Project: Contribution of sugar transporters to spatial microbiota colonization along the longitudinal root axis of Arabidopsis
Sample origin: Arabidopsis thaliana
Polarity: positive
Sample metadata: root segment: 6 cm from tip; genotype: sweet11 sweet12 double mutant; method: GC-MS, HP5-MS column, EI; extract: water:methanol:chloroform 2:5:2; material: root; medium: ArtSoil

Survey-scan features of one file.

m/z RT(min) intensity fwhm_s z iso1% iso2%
116.0 8.28 2.1e4 1 - - -
131.1 8.28 5.6e4 2 1 15 10
179.0 8.32 5.5e4 1 1 17 6
135.0 8.32 3.0e4 1 1 16 6
105.0 8.32 2.9e4 1 1 11 -
132.0 8.45 1.7e4 2 - - -
201.1 8.46 3.5e4 1 1 17 6
117.0 8.46 2.2e4 2 1 15 7
131.1 8.50 2.3e4 2 - - -
84.1 8.52 4.6e4 1 1 7 -
174.1 8.57 2.8e5 1 1 20 8
73.1 8.57 7.0e4 2 1 10 -
100.1 8.57 3.1e4 1 1 13 9
86.0 8.57 2.4e4 2 1 14 6
158.1 8.62 2.2e4 1 1 15 5
204.1 8.65 1.9e4 1 - - -
205.1 8.65 2.0e5 2 1 23 -
117.0 8.65 7.7e4 2 1 16 -
103.0 8.65 6.5e4 2 - - -
218.1 8.65 4.4e4 1 1 26 13
73.1 8.66 1.4e6 2 1 9 8
207.0 8.66 5.2e5 1 1 21 17
147.1 8.66 4.3e5 2 1 16 11
133.0 8.66 3.9e5 2 1 18 -
193.0 8.66 3.6e5 1 1 19 21
191.0 8.66 2.9e5 1 1 21 -
211.0 8.66 2.5e5 1 1 15 8
135.0 8.66 1.4e5 1 1 13 30
131.0 8.66 1.1e5 2 - - -
189.0 8.66 8.7e4 1 1 23 -
151.0 8.66 7.7e4 2 1 11 12
221.1 8.66 7.1e4 1 1 26 19
115.0 8.66 5.5e4 2 - - -
119.0 8.66 5.4e4 2 - - -
181.0 8.66 5.2e4 1 1 14 23
177.0 8.66 4.7e4 2 - - -
179.0 8.66 4.1e4 1 1 22 -
165.0 8.66 3.3e4 2 1 18 -
121.0 8.66 3.3e4 2 1 12 28
255.0 8.66 2.8e4 1 1 20 13
105.0 8.66 2.6e4 2 - - -
132.1 8.66 2.2e4 2 - - -
163.0 8.66 2.1e4 2 1 19 -
167.0 8.66 1.9e4 1 1 15 10
299.1 8.66 8.4e6 2 1 33 19
314.1 8.66 2.1e6 1 1 26 14
283.0 8.66 6.4e5 1 1 24 15
225.0 8.66 2.5e5 1 1 18 -
269.0 8.66 7.9e4 1 1 22 13
227.0 8.66 7.8e4 1 1 16 8
313.2 8.66 4.1e4 2 - - -
253.0 8.66 3.4e4 1 1 22 -
267.0 8.66 3.3e4 1 1 26 -
158.1 8.87 1.8e4 2 1 18 5
174.1 9.02 3.8e4 1 1 19 7
147.1 9.03 2.7e5 2 1 16 9
73.1 9.03 7.2e4 2 1 11 -
247.1 9.04 3.8e4 1 - - -
341.0 9.09 1.4e5 2 1 32 23
73.1 9.09 7.2e4 2 1 10 -
429.1 9.09 6.9e4 2 1 44 30
325.0 9.09 2.8e4 2 1 33 26
189.1 9.28 1.7e4 1 - - -
292.1 9.28 1.6e4 1 1 27 14
184.0 9.33 1.6e4 2 1 13 7
245.1 9.37 2.0e4 1 1 20 10
221.1 9.45 2.4e4 1 1 24 15
215.1 9.51 5.3e4 1 1 16 6
73.1 9.51 5.7e4 2 1 11 -
145.1 9.51 4.1e5 1 1 9 -
115.1 9.51 4.0e5 1 1 9 9
97.1 9.51 3.6e5 2 1 9 4
127.1 9.51 2.2e5 1 - - -
129.1 9.51 1.6e5 2 1 12 15
69.1 9.51 1.2e5 2 1 12 -
111.1 9.51 8.6e4 1 1 10 -
128.1 9.51 8.0e4 1 - - -
109.1 9.51 7.6e4 1 - - -
72.1 9.51 5.0e4 2 - - -
71.1 9.51 4.4e4 2 - - -
83.1 9.51 3.5e4 1 - - -
87.1 9.51 3.0e4 2 1 10 20
201.1 9.51 2.8e4 1 1 15 4
113.1 9.51 2.8e4 1 - - -
84.1 9.51 2.5e4 1 - - -
114.1 9.51 2.4e4 1 - - -
85.1 9.51 2.4e4 2 - - -
95.1 9.51 1.7e4 2 - - -
96.1 9.51 1.6e4 1 - - -
110.1 9.51 1.6e4 2 - - -
204.1 9.60 6.0e5 2 1 20 9
218.1 9.60 3.5e5 1 1 20 8
73.1 9.60 2.0e5 1 1 9 -
147.1 9.60 1.3e5 2 1 17 10
100.1 9.60 6.7e4 1 - - -
188.1 9.60 5.6e4 2 - - -
278.1 9.60 4.3e4 1 1 26 14
306.1 9.60 2.8e4 1 1 30 16
189.1 9.60 2.3e4 2 - - -
133.0 9.60 2.2e4 1 - - -
